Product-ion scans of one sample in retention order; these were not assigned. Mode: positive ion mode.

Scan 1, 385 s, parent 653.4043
strong (>30%): 217.1561 339.1914 397.3063 437.3447 473.3611 474.3719
medium (5-30%): 203.1375 219.1710 335.2204 363.8139

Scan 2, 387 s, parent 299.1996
strong (>30%): 284.1756 299.1983
medium (5-30%): 183.1159 185.1311 197.1341 213.1258 239.1771 240.1819 255.2120 282.2761

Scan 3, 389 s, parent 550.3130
strong (>30%): 337.2729 378.3046
medium (5-30%): 213.9919 266.1067 319.2033 338.2816 421.2273 430.1902 500.2665 521.3435

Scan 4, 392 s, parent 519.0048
strong (>30%): 424.4749 459.2471
medium (5-30%): 270.9900 293.1759 319.2257 329.9832 332.1352 388.4028 462.0139 507.4944

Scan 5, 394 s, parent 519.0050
strong (>30%): 184.0743
medium (5-30%): 238.2814 258.1102 322.0334 369.3665 395.9875 424.4812 451.4785 460.7077 516.3388

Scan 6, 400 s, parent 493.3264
strong (>30%): 493.3314
medium (5-30%): 200.0333 253.1951 254.1235 275.1991 299.1992 331.2943 343.2615 371.2459 388.0323

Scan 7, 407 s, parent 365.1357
strong (>30%): 365.1331
medium (5-30%): 216.9278 255.2207 258.1555 260.0014 270.0480 271.1762 275.0840 284.2859 286.2190

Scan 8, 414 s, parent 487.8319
strong (>30%): 177.0911 189.1619 203.1411 207.1403 209.1346 213.1606 245.1527 261.1470 277.1639 486.3271

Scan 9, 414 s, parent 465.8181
strong (>30%): 222.1582 251.1818 257.1031 259.1657 291.2040 368.2221 379.1991 419.3776 421.8275 431.1850

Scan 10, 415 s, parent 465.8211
strong (>30%): 189.0390 206.1109 256.1387 330.9832 333.2483 375.3333 381.1798 386.3083 396.9991 443.2667

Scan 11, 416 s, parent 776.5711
strong (>30%): 177.1077 184.0786 265.1684 296.2126 349.2312 353.2175 388.1786 591.3368 693.9811 776.5823

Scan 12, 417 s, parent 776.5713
strong (>30%): 327.2046 591.3577 693.9888
medium (5-30%): 309.1929 323.1948 354.2373 371.2402 527.1803 660.3834 694.9799

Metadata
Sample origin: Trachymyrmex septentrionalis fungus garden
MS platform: maXis
Method: C18 reversed phase, ESI, maXis Q-TOF
Extract: dichloromethane/methanol
Material: fungus garden
Project: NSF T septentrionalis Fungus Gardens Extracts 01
